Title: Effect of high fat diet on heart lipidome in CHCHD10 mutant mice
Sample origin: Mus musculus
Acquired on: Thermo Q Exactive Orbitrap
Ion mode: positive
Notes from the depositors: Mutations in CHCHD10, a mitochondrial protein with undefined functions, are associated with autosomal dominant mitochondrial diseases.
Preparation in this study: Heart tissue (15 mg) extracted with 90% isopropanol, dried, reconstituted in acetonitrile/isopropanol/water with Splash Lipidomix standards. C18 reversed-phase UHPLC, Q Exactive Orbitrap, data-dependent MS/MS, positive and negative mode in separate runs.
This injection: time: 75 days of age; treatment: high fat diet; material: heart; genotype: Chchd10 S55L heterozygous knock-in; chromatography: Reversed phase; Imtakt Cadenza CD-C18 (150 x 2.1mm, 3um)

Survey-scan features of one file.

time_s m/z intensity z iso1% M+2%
1270 766.535 2.8e5 - - -
1270 728.639 2.8e5 - - -
1271 810.682 4.2e6 1 48 15
1271 628.563 3.7e6 1 37 10
1271 387.289 1.3e6 - - -
1271 744.589 4.0e5 1 60 -
1271 369.351 2.9e5 - - -
1272 827.699 4.6e6 1 53 16
1272 804.646 9.2e5 1 56 -
1272 849.681 7.0e5 1 46 -
1272 790.656 7.0e5 1 65 -
1272 795.609 4.6e5 1 77 -
1272 623.501 3.4e5 - - -
1273 568.566 8.7e5 1 46 -
1273 698.592 8.1e5 1 55 -
1273 839.683 3.5e5 - - -
1275 833.709 3.3e6 1 48 16
1275 830.661 1.5e6 1 53 -
1275 880.675 5.2e5 1 78 -
1276 766.654 2.4e6 1 51 16
1276 811.662 1.9e6 1 51 -
1276 822.621 1.8e6 1 46 -
1276 774.637 1.6e6 1 48 -
1276 810.652 7.6e5 - - -
1276 614.586 6.0e5 1 52 -
1276 604.602 5.5e5 1 35 -
1276 622.613 3.1e5 - - -
1277 839.639 2.1e6 1 54 24
1277 858.636 8.4e5 1 56 45
1277 891.656 6.2e5 1 65 -
1277 855.694 5.0e5 - - -
1277 652.551 4.6e5 - - -
1278 908.642 1.4e6 1 59 14
1278 719.558 9.3e5 1 50 -
1278 881.622 4.6e5 1 43 -
1278 724.608 3.7e5 1 55 -
1278 824.167 3.7e5 - - -
1278 656.618 3.0e5 - - -
1279 878.698 3.1e6 1 61 15
1279 714.603 2.4e6 1 59 -
1279 607.469 1.7e6 1 52 -
1279 704.617 7.7e5 1 45 -
1279 1160.000 5.3e5 1 77 -
1279 752.504 4.7e5 - - -
1279 780.668 4.6e5 1 43 -
1279 785.624 4.6e5 - - -
1280 1186.017 2.4e6 1 80 34
1280 361.273 1.5e6 1 28 -
1280 671.559 1.2e6 - - -
1280 628.537 9.5e5 - - -
1280 678.567 6.7e5 1 57 -
1280 754.654 5.8e5 - - -
1280 844.644 3.6e5 - - -
1282 808.620 6.2e6 1 52 -
1282 655.565 1.4e6 1 50 -
1282 569.513 7.6e5 1 45 -
1282 287.236 6.3e5 1 23 -
1282 654.602 5.6e5 - - -
1282 917.662 5.0e5 - - -
1282 655.605 4.4e5 - - -
1282 625.517 3.6e5 - - -
1282 676.586 3.1e5 - - -
1282 343.311 3.0e5 - - -
1282 718.634 2.9e5 - - -
1282 285.242 2.8e5 - - -
1283 595.529 6.2e6 1 37 11
1283 646.576 4.1e6 1 47 10
1283 912.706 2.7e6 1 69 27
1283 651.531 2.3e6 1 43 -
1283 832.618 1.3e6 1 47 -
1283 725.396 1.2e6 1 41 -
1283 672.591 1.0e6 1 49 -
1283 798.633 7.2e5 1 49 -
1283 895.680 5.9e5 1 81 -
1283 695.548 5.7e5 - - -
1283 712.608 5.1e5 - - -
1283 620.560 4.5e5 - - -
1283 682.630 3.1e5 - - -
1283 265.252 2.9e5 - - -
1283 269.226 2.8e5 - - -
1284 830.602 1.2e6 1 50 -
1284 856.677 1.1e6 1 65 -
1284 918.697 1.0e6 1 72 -
1284 672.564 6.4e5 - - -
1284 677.547 5.3e5 - - -
1285 852.683 2.0e6 1 54 -
1285 702.488 8.4e5 1 53 -
1285 729.508 5.2e5 - - -
1285 388.292 3.3e5 - - -
1285 708.649 3.0e5 - - -
1285 854.601 3.0e5 - - -
1285 660.952 2.7e5 - - -
1286 704.582 6.2e5 1 71 -
1286 738.623 3.0e5 - - -
1288 711.514 7.6e5 1 52 -
1288 809.654 5.6e5 - - -
1288 701.485 3.9e5 - - -
1289 365.304 1.6e6 1 24 -
1289 728.504 1.5e6 - - -
1289 644.556 8.7e5 - - -
